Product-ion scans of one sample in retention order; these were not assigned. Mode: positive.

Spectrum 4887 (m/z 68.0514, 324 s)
major [above 25% of base peak]: m/z 41.0443, 42.0333, 42.5021, 43.0324, 43.9331, 49.0266, 52.1052, 52.2727, 52.9568, 53.1840, 53.6339, 53.7575, 54.0474, 54.8313, 55.0052, 55.9263, 56.4773, 56.6390, 56.9716, 57.6835, 58.5922, 58.7224, 60.1177, 61.5029, 61.8075, 62.4622, 65.8970, 68.0499

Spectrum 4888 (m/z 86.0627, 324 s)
major [above 25% of base peak]: m/z 41.0380, 68.0499
moderate [5-25%]: m/z 40.9210, 42.0361, 43.0453, 43.9751, 45.9930, 47.0744, 47.9199, 48.9184, 52.0484, 53.0069, 53.9462, 54.9511, 56.0546, 57.0555, 58.0684, 61.9081, 62.9240, 63.9055, 65.0532, 67.0427, 71.9533, 73.0843, 76.8932, 81.0251, 81.9397, 82.8813, 83.0118, 86.0599

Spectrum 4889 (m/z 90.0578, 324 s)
major [above 25% of base peak]: m/z 44.0506

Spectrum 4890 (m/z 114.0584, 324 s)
major [above 25% of base peak]: m/z 44.0506
moderate [5-25%]: m/z 41.0407, 42.0333, 43.0333, 43.9182, 44.9986, 46.9462, 48.0270, 52.9772, 55.0313, 56.9653, 59.9196, 60.0317, 66.9530, 68.0534, 69.9139, 71.0561, 71.9354, 72.9258, 77.0164, 80.0502, 81.1175, 81.9779, 84.0806, 84.9087, 87.0628, 88.9295, 89.9343, 92.0281, 95.8816, 95.9863, 97.0591, 99.0701, 100.8997, 103.8946, 104.0666

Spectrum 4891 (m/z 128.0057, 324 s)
major [above 25% of base peak]: m/z 55.0542, 56.9663, 82.0670
moderate [5-25%]: m/z 41.0632, 41.9077, 44.0552, 47.9014, 53.0396, 54.0360, 56.0094, 60.9619, 62.0309, 63.9965, 69.0529, 69.9927, 71.0904, 72.9870, 79.0362, 79.9861, 81.0567, 84.0626, 84.9333, 85.0823, 85.8918, 86.9029, 88.0411, 94.9208, 95.0673, 95.8638, 96.0772, 96.8930, 101.9868, 107.9530, 110.0881, 114.8964, 115.0486

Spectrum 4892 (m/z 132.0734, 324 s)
major [above 25% of base peak]: m/z 44.0506, 68.0511
moderate [5-25%]: m/z 41.0398, 43.0305, 58.0662, 86.0625
minor [below 5%]: m/z 90.0556

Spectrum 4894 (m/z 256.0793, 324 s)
major [above 25% of base peak]: m/z 56.9663, 72.0761, 78.9437, 96.0234, 98.9750, 123.0362, 124.0469, 128.0148, 153.0919, 153.9486, 162.1261, 166.0669, 166.9246, 171.8539, 172.9500, 175.1210, 175.2252, 177.0474, 179.9710, 181.7817, 182.1703, 185.2294, 188.8253, 189.0552, 190.0517, 192.0408, 192.8831, 193.8563, 196.9208, 197.0471, 201.1618, 202.9357, 226.1575, 227.9936, 234.0063, 236.0596

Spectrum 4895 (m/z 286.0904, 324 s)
major [above 25% of base peak]: m/z 93.9457, 94.9317, 97.1006, 109.0774, 112.0119, 124.0172, 126.9579, 128.0084, 131.0859, 132.0806, 136.0444, 137.0527, 175.0875, 176.2014, 178.0605, 178.8434, 180.0992, 181.9390, 184.2361, 189.8560, 191.8441, 192.0447, 198.1969, 198.9831, 199.1775, 200.2440, 201.0323, 202.9998, 203.7835, 205.1158, 210.0176, 214.9567, 223.0803, 240.0950, 268.0984, 269.1096

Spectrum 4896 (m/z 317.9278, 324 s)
major [above 25% of base peak]: m/z 57.0544, 90.0556, 108.0494, 128.0068, 132.0838, 133.9332, 138.1424, 161.0935, 174.1905, 178.0024, 185.8324, 189.9432, 195.8003, 196.1662, 198.8721, 199.0426, 200.0273, 201.1200, 201.9979, 202.2016, 208.1622, 217.0677, 217.2706, 219.7969, 220.1784, 221.0802, 221.7996, 224.8659, 225.7604, 227.1181, 228.2144, 229.0027, 229.1048, 230.1760, 231.0916, 282.9427

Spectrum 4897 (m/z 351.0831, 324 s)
major [above 25% of base peak]: m/z 71.8997, 96.8640, 107.0903, 132.0790, 134.1268, 171.0001, 212.1534, 226.1004, 226.9444, 227.2473, 228.9751, 229.0814, 229.8968, 231.1023, 236.1179, 241.2549, 243.8815, 244.9889, 245.9137, 250.8550, 251.9357, 252.3196, 252.8378, 257.8569, 258.1526, 259.0928, 259.2376, 260.9511, 261.3213, 265.1519, 266.1392, 267.1489, 268.2043, 299.9369, 313.9059, 351.0880

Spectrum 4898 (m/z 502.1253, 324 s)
major [above 25% of base peak]: m/z 132.0774, 140.0186, 151.0572, 155.0281, 201.0383, 243.0548, 245.0747, 258.0646, 324.0637, 399.1039, 459.9185
moderate [5-25%]: m/z 56.9059, 60.0763, 136.0444, 143.0951, 164.8358, 165.9673, 168.0286, 170.0311, 171.1086, 183.0325, 184.0835, 212.0551, 213.0181, 220.0616, 230.0502, 232.0519, 239.9970, 241.0345, 273.1685, 294.0901, 296.0794, 325.7990, 351.0748, 357.0591, 378.3329

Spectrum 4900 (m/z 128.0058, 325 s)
major [above 25% of base peak]: m/z 55.0563, 56.9674, 82.0696
moderate [5-25%]: m/z 40.9705, 41.9186, 43.0536, 44.0487, 49.9996, 50.9311, 51.9015, 54.9354, 56.0578, 61.9678, 65.9666, 67.0140, 68.0105, 68.9677, 70.8773, 71.9605, 72.1024, 80.0301, 81.9016, 82.9491, 83.0528, 84.0845, 85.0862, 86.0742, 88.0636, 89.9116, 92.0335, 93.0122, 94.9016, 102.8672, 103.8488, 104.0394, 106.8694

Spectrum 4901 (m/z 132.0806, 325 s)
major [above 25% of base peak]: m/z 43.0305, 44.0506
moderate [5-25%]: m/z 90.0569
minor [below 5%]: m/z 68.0511

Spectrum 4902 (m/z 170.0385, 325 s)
major [above 25% of base peak]: m/z 44.0506, 90.0569, 110.0733
moderate [5-25%]: m/z 43.0314, 68.0511, 83.0631, 86.0625, 124.0907, 128.0704
minor [below 5%]: m/z 58.0673, 69.0471, 72.0583, 84.0845, 87.0575, 132.0758, 135.0659

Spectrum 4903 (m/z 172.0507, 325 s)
major [above 25% of base peak]: m/z 40.9624
moderate [5-25%]: m/z 44.0496, 82.9978, 101.0113, 110.0748, 170.1210
minor [below 5%]: m/z 43.0185, 48.9390, 56.9653, 58.0716, 60.0600, 66.0157, 68.0488, 69.0366, 71.0312, 71.9736, 81.0719, 84.0806, 85.0654, 97.0771, 123.0051, 124.0892, 125.0711, 128.0720, 129.0759, 130.0934, 131.1728, 131.9853, 133.8275, 133.9332, 135.0757, 140.9314, 144.0904, 145.1891, 146.0659, 152.8381

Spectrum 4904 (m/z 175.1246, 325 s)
major [above 25% of base peak]: m/z 42.0379, 70.0668, 74.0051, 98.0613
moderate [5-25%]: m/z 40.0589, 41.0209, 42.9918, 44.0515, 46.0664, 53.0581, 55.0251, 56.0504, 57.9389, 60.0611, 71.0383, 73.0530, 82.9978, 96.0675, 101.9641, 103.8731, 108.0275, 114.0243, 115.0516, 116.0729, 117.9565, 123.1267, 123.8451, 128.1086, 130.1078, 130.8833, 132.0499, 138.1242, 141.1467, 143.8898, 144.0887, 147.8633

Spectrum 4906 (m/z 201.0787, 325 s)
major [above 25% of base peak]: m/z 44.0524, 58.0673, 84.0793, 98.9792, 99.9814, 112.0267
moderate [5-25%]: m/z 54.9396, 56.9621, 80.0967, 81.0668, 81.9995, 111.0072, 115.0983, 119.0687, 128.9642, 130.0405, 132.0273, 133.0693, 133.9771, 138.0929, 139.0441, 140.0868, 141.0515, 144.8573, 145.9419, 147.0850, 154.0445, 155.0473, 157.0998, 158.9335, 159.9290, 160.8724, 166.0271, 172.8946, 174.9240, 175.1526

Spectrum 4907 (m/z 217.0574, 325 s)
major [above 25% of base peak]: m/z 56.9653, 82.0008, 97.9917, 109.9952, 128.0052
moderate [5-25%]: m/z 43.0517, 44.0468, 45.0373, 55.0553, 56.0493, 64.9988, 70.0692, 71.9569, 72.0773, 72.9618, 73.0650, 74.0643, 82.9811, 83.9840, 98.9778, 106.9580, 110.9761, 113.0629, 116.0744, 119.0902, 132.1598, 133.0758, 133.9071, 135.0806, 138.0962, 146.0098, 146.9453, 150.0967, 150.9018, 160.1922, 172.0290

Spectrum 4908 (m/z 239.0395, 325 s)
major [above 25% of base peak]: m/z 56.9684, 98.9778
moderate [5-25%]: m/z 51.9116, 81.0668, 81.9957, 83.9775, 91.0532, 94.8660, 96.0882, 96.9982, 126.0569, 152.0191, 158.8202, 162.9611, 163.1567, 166.0687, 167.2098, 172.2115, 176.1044, 176.8269, 178.9825, 180.0539, 182.1931, 184.8509, 193.1740, 194.8281, 197.0885, 200.1923, 203.7755, 204.9648, 205.1882, 206.1012, 206.7979, 207.2346, 210.1215, 212.1595

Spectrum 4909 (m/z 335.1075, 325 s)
major [above 25% of base peak]: m/z 132.0806, 133.0871, 144.1259, 204.1468, 335.1031
moderate [5-25%]: m/z 44.0524, 90.0649, 98.9792, 114.0934, 115.1014, 131.0859, 136.0542, 143.1305, 148.0838, 181.2213, 200.9725, 203.1420, 204.8542, 206.1436, 211.1924, 211.8137, 213.8681, 217.0553, 225.0936, 227.9045, 229.1218, 230.1227, 231.1109, 235.0587, 244.0088, 245.0681, 250.0233, 250.8016, 269.1326, 315.1397, 317.0912

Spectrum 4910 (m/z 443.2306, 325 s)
major [above 25% of base peak]: m/z 70.0692, 116.0714, 169.1399, 213.1289, 407.1939
moderate [5-25%]: m/z 74.0643, 75.1032, 79.9132, 86.0951, 132.0903, 133.0806, 143.1237, 155.0928, 166.1665, 199.1140, 204.1508, 207.9555, 215.1195, 218.2142, 264.1391, 270.1434, 284.8845, 293.0066, 296.1979, 298.8791, 300.1316, 301.9238, 304.2383, 305.7330, 309.0693, 312.1927, 313.0425, 314.1824, 316.0435, 323.0803, 340.9192

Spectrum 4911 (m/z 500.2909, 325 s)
major [above 25% of base peak]: m/z 86.0990, 132.0806, 155.0858, 213.1391, 233.1214, 240.1734, 268.1813, 339.2656, 367.2459, 500.2955
moderate [5-25%]: m/z 76.9893, 90.0583, 250.7571, 254.1624, 270.1873, 310.9722, 314.2322, 316.8685, 319.1867, 323.1737, 323.7728, 323.9574, 326.1669, 327.3456, 328.1980, 328.9087, 329.3830, 347.3377, 348.9451, 351.7598, 369.2092, 380.0816, 403.2361, 462.4386, 466.1512, 482.4734

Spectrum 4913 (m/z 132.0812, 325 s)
major [above 25% of base peak]: m/z 43.0314, 44.0515
moderate [5-25%]: m/z 90.0583

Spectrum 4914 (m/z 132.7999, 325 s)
major [above 25% of base peak]: m/z 43.0305, 44.0506, 45.0543
moderate [5-25%]: m/z 90.0569, 91.0586
minor [below 5%]: m/z 87.0575

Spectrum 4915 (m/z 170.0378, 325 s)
major [above 25% of base peak]: m/z 110.0748
moderate [5-25%]: m/z 81.0466, 124.0923
minor [below 5%]: m/z 42.0333, 44.0506, 45.0533, 55.0553, 65.0430, 68.0522, 83.0631, 84.0883, 91.0573, 93.0596, 96.0730, 109.0627, 111.0753, 128.0704

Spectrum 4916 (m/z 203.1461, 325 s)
major [above 25% of base peak]: m/z 72.0821, 84.0832, 114.0934
moderate [5-25%]: m/z 60.0458, 70.0644, 143.1237

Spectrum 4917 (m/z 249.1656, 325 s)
major [above 25% of base peak]: m/z 118.0893
moderate [5-25%]: m/z 58.0641, 114.0949, 132.0806
minor [below 5%]: m/z 72.0833, 84.0857, 90.0556, 98.9848, 143.1204

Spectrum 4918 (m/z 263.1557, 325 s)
major [above 25% of base peak]: m/z 90.0569, 132.0806
minor [below 5%]: m/z 44.0506

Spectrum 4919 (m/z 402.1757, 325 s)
major [above 25% of base peak]: m/z 90.0569, 132.0806
minor [below 5%]: m/z 44.0496

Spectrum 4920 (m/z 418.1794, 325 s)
major [above 25% of base peak]: m/z 90.0583, 116.0759, 130.1078, 154.0602, 156.0675, 225.1189, 251.1066, 358.0504
moderate [5-25%]: m/z 84.0394, 96.9068, 102.0521, 109.0289, 131.1600, 149.0156, 163.0544, 164.1113, 172.0529, 204.8482, 213.0796, 227.1075, 233.1707, 239.9840, 243.1205, 250.9997, 251.9715, 260.1390, 269.0312, 283.0869, 293.9167, 304.1280, 309.8035, 329.0540, 340.8517, 359.2214, 393.9602, 396.7070

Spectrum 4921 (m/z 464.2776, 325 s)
major [above 25% of base peak]: m/z 464.2839
moderate [5-25%]: m/z 213.0899, 287.1710, 290.1246, 330.1562, 377.2075, 419.2321
minor [below 5%]: m/z 50.9471, 120.0845, 183.1485, 202.0698, 218.1395, 230.1270, 243.1644, 245.1341, 269.0266, 272.1521, 311.2944, 312.8486, 314.2422, 317.2889, 319.7243, 320.2975, 324.3167, 341.0308, 342.0385, 343.0294, 344.1809, 344.8722, 373.1976, 397.7967, 402.1954, 431.1013, 434.8063, 435.3809, 447.2401

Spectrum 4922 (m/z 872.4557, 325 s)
major [above 25% of base peak]: m/z 47.9871, 51.9724, 125.1497, 132.0774, 170.0348, 227.1752, 263.1488, 275.8603, 292.3118, 401.0294, 419.2091, 432.1729, 464.2900, 469.7385, 470.1315, 523.2228, 525.2919, 536.6389, 572.9876, 575.2842, 591.5812, 609.5762, 612.2370, 649.6377, 669.3900, 694.3287, 716.1087, 741.1796, 741.3632, 741.6847, 752.1317, 754.8746, 755.5930, 794.7375, 825.3513, 826.3932

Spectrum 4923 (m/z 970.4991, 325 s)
major [above 25% of base peak]: m/z 54.9667, 125.0821, 165.1608, 168.8311, 170.0440, 183.1504, 206.2041, 261.8350, 289.9666, 341.7370, 361.9916, 426.8835, 482.7019, 560.6015, 562.7131, 592.7645, 621.2100, 636.7958, 637.4662, 644.8324, 662.4776, 665.6356, 683.7891, 685.1274, 686.9238, 698.6311, 723.1096, 739.3519, 743.2203, 756.8451, 850.9875, 872.4728, 874.9362, 895.4871, 945.2598, 948.3604

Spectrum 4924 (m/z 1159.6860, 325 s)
major [above 25% of base peak]: m/z 1159.6917
moderate [5-25%]: m/z 118.9767, 170.0421, 185.1624, 203.0118, 293.8130, 385.1259, 428.8981, 498.8756, 533.7908, 575.2673, 582.2931, 603.8852, 635.1832, 749.1707, 749.8364, 750.3791, 752.4247, 752.6830, 753.0570, 755.4771, 761.5112, 766.1955, 767.0399, 773.1121, 775.2902, 775.7833, 776.2805, 777.3146, 778.8669, 779.2161, 779.3770, 779.5064, 814.6625, 918.5242, 970.4431

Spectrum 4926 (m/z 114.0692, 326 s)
major [above 25% of base peak]: m/z 44.0506
moderate [5-25%]: m/z 43.0305
minor [below 5%]: m/z 40.9507, 41.9068, 42.0361, 43.9220, 46.9530, 48.0436, 49.0236, 51.9552, 52.9936, 54.9605, 56.0483, 57.0512, 59.8935, 60.0437, 63.9921, 67.9016, 68.0546, 69.0389, 71.0679, 72.0034, 72.9414, 73.8770, 74.9511, 75.0813, 75.8725, 75.9754, 78.9363, 80.0527, 80.9543, 81.0833, 81.8876, 83.0900, 85.0758, 85.9648

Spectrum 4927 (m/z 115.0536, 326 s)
major [above 25% of base peak]: m/z 42.0334, 44.0515, 45.0515, 46.0674, 46.9751, 49.9957, 50.9060, 53.9101, 54.9136, 55.0324, 55.9190, 56.9653, 57.9614, 61.9922, 63.0278, 65.0668, 68.0523, 69.0448, 70.0715, 71.8818, 74.0752, 77.9976, 81.9843, 83.0849, 83.8926, 85.9088, 86.0156, 87.0956, 87.9845, 92.9580, 93.0637, 95.9244, 97.0757, 100.8786, 102.0720, 103.0056

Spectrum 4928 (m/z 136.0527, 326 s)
major [above 25% of base peak]: m/z 40.9984, 42.0561, 42.9743, 44.0497, 44.9591, 46.9944, 48.0085, 49.0669, 50.9722, 53.9958, 55.0793, 59.0427, 65.0396, 67.0278, 67.9063, 69.9340, 70.9779, 72.9786, 74.0885, 77.0374, 91.0613, 94.9824, 98.0864, 103.9620, 106.0270, 107.0511, 109.0187, 109.8729, 110.8903, 112.1399, 114.8603, 115.0999, 115.8732, 117.0987, 119.0350, 120.9007

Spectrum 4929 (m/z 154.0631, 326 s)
major [above 25% of base peak]: m/z 40.9606, 42.0252, 44.8997, 45.9444, 48.9380, 49.9957, 51.0314, 53.0079, 53.9824, 54.0846, 64.9795, 67.0577, 68.0094, 76.9721, 93.1044, 94.0683, 98.0641, 98.8870, 108.0261, 110.1383, 111.0916, 112.0684, 113.8759, 114.0274, 118.1107, 119.8983, 123.8811, 124.1675, 124.9549, 125.9545, 126.1122, 130.0262, 130.1416, 131.8514, 136.0510, 144.1765

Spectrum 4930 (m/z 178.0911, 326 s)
major [above 25% of base peak]: m/z 133.0921, 178.0925
moderate [5-25%]: m/z 160.0784
minor [below 5%]: m/z 52.0190, 57.0534, 69.9046, 74.0643, 77.0362, 88.9958, 94.9578, 100.8772, 105.0611, 117.9931, 124.8669, 125.1419, 125.8709, 126.0349, 126.9707, 128.9866, 130.1095, 132.0823, 132.8230, 133.9495, 134.1040, 136.0526, 138.8437, 140.1267, 141.8221, 142.1051, 148.1523, 150.0657, 151.0642, 151.8494, 152.9859, 154.8410, 155.9429

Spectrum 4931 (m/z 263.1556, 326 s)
major [above 25% of base peak]: m/z 90.0570, 132.0807

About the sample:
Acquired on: ABI Sciex 6600 TripleTOF
Sample: run type: pooled QC; treatment: quality control; chromatography: Reversed phase; ACQUITY UPLC BEH Amide (100 x 2.1mm,1.7um); material: Breast cancer cells; sample source: MCF-7 cell
Title: Untargeted metabolomic profile in control and YEATS4 knockdown MCF-7 cells
